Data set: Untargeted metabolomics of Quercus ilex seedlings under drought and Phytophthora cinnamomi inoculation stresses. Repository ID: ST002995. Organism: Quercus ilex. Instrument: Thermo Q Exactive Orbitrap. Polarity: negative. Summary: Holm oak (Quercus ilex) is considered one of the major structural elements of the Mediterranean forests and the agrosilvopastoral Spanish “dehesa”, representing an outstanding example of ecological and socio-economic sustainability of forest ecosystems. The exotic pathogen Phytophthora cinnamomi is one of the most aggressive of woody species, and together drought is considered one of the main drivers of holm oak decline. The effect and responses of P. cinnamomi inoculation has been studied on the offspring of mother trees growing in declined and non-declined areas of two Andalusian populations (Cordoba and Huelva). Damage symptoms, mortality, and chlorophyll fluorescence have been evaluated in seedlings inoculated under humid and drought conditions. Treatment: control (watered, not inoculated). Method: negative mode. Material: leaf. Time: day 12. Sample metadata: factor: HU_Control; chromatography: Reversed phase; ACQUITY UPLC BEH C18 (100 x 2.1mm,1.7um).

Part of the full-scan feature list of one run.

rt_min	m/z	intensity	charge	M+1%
0.42	150.9827	4.6e6	-	-
0.42	152.9784	4.6e6	-	-
0.42	454.9266	4.2e6	-	-
0.42	470.9032	3.9e6	1	36
0.42	538.8884	2.8e6	-	-
0.42	189.9314	2.7e6	-	-
0.42	455.9277	2.3e6	-	-
0.42	456.9241	2.1e6	-	-
0.42	606.8769	1.3e6	-	-
0.42	312.9513	1.2e6	-	-
0.42	190.9284	1.0e6	-	-
0.42	371.8989	7.6e5	-	-
0.43	228.9633	8.0e6	-	-
0.43	424.9077	7.1e6	-	-
0.43	227.9662	6.5e6	1	19
0.43	210.9920	4.7e6	-	-
0.43	476.9208	2.6e6	1	31
0.43	576.8571	2.4e6	-	-
0.43	560.8825	2.3e6	-	-
0.43	278.9793	2.0e6	-	-
0.43	346.9667	1.7e6	-	-
0.43	198.9363	1.6e6	-	-
0.43	592.8326	1.2e6	-	-
0.43	257.9188	1.2e6	-	-
0.43	176.9621	1.1e6	-	-
0.43	446.9020	4.5e6	1	18
0.43	462.8762	3.9e6	-	-
0.43	530.8632	3.0e6	-	-
0.43	326.9008	3.0e6	-	-
0.43	430.9279	2.6e6	-	-
0.43	598.8507	2.3e6	-	-
0.43	614.8249	2.1e6	-	-
0.43	546.8375	1.8e6	-	-
0.43	478.8505	1.7e6	-	-
0.43	410.8628	1.7e6	-	-
0.43	582.8765	1.4e6	-	-
0.43	682.8118	1.4e6	-	-
0.43	666.8382	1.3e6	-	-
0.43	630.7991	1.0e6	-	-
0.43	464.8732	9.9e5	-	-
0.43	204.9568	9.7e5	-	-
0.44	432.8567	6.9e6	-	-
0.44	364.8692	6.8e6	-	-
0.44	500.8444	6.6e6	-	-
0.44	468.8963	5.8e6	-	-
0.44	568.8314	5.0e6	1	9
0.44	552.8576	4.8e6	1	9
0.44	384.9350	4.5e6	-	-
0.44	232.9864	3.3e6	-	-
0.44	636.8190	3.3e6	-	-
0.44	516.8178	3.2e6	-	-
0.44	536.8836	3.0e6	-	-
0.44	584.8054	3.0e6	-	-
0.44	296.8819	3.0e6	-	-
0.44	652.7929	2.7e6	-	-
0.44	620.8450	2.4e6	-	-
0.44	350.8931	2.2e6	-	-
0.44	448.8308	2.2e6	-	-
0.44	452.9226	1.9e6	-	-
0.44	300.9738	1.9e6	-	-
0.44	418.8808	1.8e6	-	-
0.44	604.8712	1.4e6	-	-
0.44	434.8549	1.3e6	-	-
0.44	366.8671	1.3e6	-	-
0.44	688.8327	1.3e6	-	-
0.44	520.9096	9.3e5	-	-
0.44	368.9611	7.7e5	-	-
0.44	97.0117	5.6e6	-	-
0.44	164.9990	2.7e6	-	-
0.44	212.9208	2.2e6	-	-
0.44	164.9468	1.4e6	-	-
0.45	164.9568	7.7e6	-	-
0.45	186.9293	2.2e6	-	-
0.45	270.8907	2.0e6	-	-
0.45	270.9001	1.5e6	-	-
0.45	338.8874	1.4e6	-	-
0.45	254.9263	1.3e6	-	-
0.45	354.8614	7.9e5	-	-
0.45	131.0460	6.5e6	-	-
0.45	104.9537	5.6e6	-	-
0.45	118.9306	3.7e6	-	-
0.45	101.0239	1.9e6	-	-
0.46	156.9251	6.0e6	-	-
0.46	110.8988	5.8e6	-	-
0.46	145.0616	5.3e6	-	-
0.46	170.9019	4.9e6	-	-
0.46	132.9461	4.6e6	-	-
0.46	78.9588	3.5e6	-	-
0.46	154.9185	3.2e6	-	-
0.46	174.0455	3.1e6	-	-
0.46	205.8392	2.6e6	-	-
0.46	346.8781	1.7e6	-	-
0.46	138.9542	1.1e6	-	-
0.46	311.1093	8.5e5	-	-
0.46	305.0640	7.0e6	-	-
0.46	216.9281	4.0e6	-	-
0.46	80.9748	3.8e6	-	-
0.46	323.9020	2.9e6	-	-
0.46	307.0610	2.4e6	-	-
0.46	232.9019	2.1e6	-	-
0.46	287.9258	1.9e6	-	-
0.46	259.8077	1.7e6	-	-
0.46	334.9912	1.6e6	-	-
0.46	396.9912	1.6e6	-	-
0.46	82.9718	1.5e6	-	-
0.46	147.0283	1.3e6	-	-
0.47	87.0084	7.6e6	-	-
0.47	261.0376	4.6e6	-	-
0.47	128.0352	4.3e6	-	-
0.47	217.0185	4.0e6	-	-
0.47	405.1245	2.8e6	-	-
0.47	325.8993	2.4e6	-	-
0.47	204.0046	1.9e6	-	-
0.47	289.9229	1.5e6	-	-
0.47	244.0224	1.1e6	-	-
0.47	351.1097	8.0e6	-	-
0.47	336.0979	7.4e6	-	-
0.47	131.0346	6.3e6	-	-
0.47	253.0562	6.0e6	-	-
0.47	397.1150	5.4e6	-	-
0.47	78.9589	5.2e6	-	-
0.47	427.1254	4.5e6	-	-
0.47	166.0483	3.6e6	-	-
0.47	355.1045	3.5e6	-	-
0.47	103.0035	3.4e6	-	-
0.47	262.9857	2.5e6	-	-
0.47	289.9051	2.2e6	-	-
0.47	102.0559	2.2e6	-	-
0.47	279.0480	2.1e6	-	-
0.47	259.0218	2.1e6	-	-
0.47	243.0175	2.0e6	-	-
0.47	326.1085	1.9e6	-	-
0.47	472.1665	1.8e6	-	-
0.47	243.0275	1.8e6	-	-
0.47	412.1138	1.8e6	-	-
0.47	73.0293	1.7e6	-	-
0.47	396.1189	1.3e6	-	-
0.47	291.9021	1.2e6	-	-
0.47	481.0491	1.2e6	-	-
0.47	80.9167	1.2e6	-	-
0.47	243.0446	1.1e6	-	-
0.47	435.0440	7.8e5	-	-
0.47	437.0406	7.6e5	-	-
0.48	331.0879	7.6e6	-	-
0.48	218.0667	7.1e6	-	-
0.48	226.0566	6.7e6	-	-
0.48	337.0439	6.6e6	-	-
0.48	381.0842	5.2e6	-	-
0.48	417.1244	5.1e6	-	-
0.48	187.0375	4.7e6	-	-
0.48	116.9284	4.7e6	-	-
0.48	181.0717	4.6e6	-	-
0.48	375.1139	4.3e6	-	-
0.48	283.0489	3.5e6	-	-
0.48	216.5338	3.2e6	-	-
0.48	164.0417	3.1e6	-	-
0.48	99.0086	3.1e6	-	-
0.48	278.9810	3.0e6	-	-
0.48	471.1348	2.8e6	-	-
0.48	235.0455	2.8e6	-	-
0.48	273.0379	2.4e6	-	-
0.48	260.9798	2.3e6	-	-
0.48	258.9817	2.2e6	-	-
0.48	339.8970	2.2e6	-	-
0.48	251.0406	1.9e6	-	-
0.48	253.9286	1.6e6	-	-
0.48	97.9593	1.5e6	-	-
0.48	118.0508	1.4e6	-	-
0.48	195.9917	1.4e6	-	-
0.48	455.1218	1.3e6	-	-
0.48	210.5043	1.3e6	-	-
0.48	215.5232	1.0e6	-	-
0.49	307.0337	7.2e6	-	-
0.49	335.0285	6.2e6	-	-
0.49	196.9759	5.9e6	-	-
0.49	151.0610	5.7e6	-	-
0.49	85.0292	5.4e6	-	-
0.49	263.0170	5.4e6	-	-
0.49	138.9705	4.8e6	-	-
0.49	94.9807	4.4e6	-	-
0.49	347.0752	4.3e6	-	-
0.49	395.0996	4.1e6	-	-
0.49	359.1192	4.1e6	-	-
0.49	75.0085	3.5e6	-	-
0.49	325.1135	3.1e6	-	-
0.49	197.0662	2.7e6	-	-
0.49	563.1817	2.3e6	-	-
0.49	79.9571	1.4e6	-	-
0.49	95.0137	1.3e6	-	-
0.49	431.1400	7.1e6	-	-
0.49	407.0630	6.5e6	-	-
0.49	535.1506	4.7e6	-	-
0.49	363.1101	4.4e6	-	-
0.49	409.0644	4.3e6	-	-
0.49	149.0089	3.3e6	-	-
0.49	189.0403	3.1e6	-	-
0.49	343.9942	3.1e6	-	-
0.49	297.0821	2.8e6	-	-
0.49	140.9862	2.5e6	-	-
0.49	399.1140	2.3e6	-	-
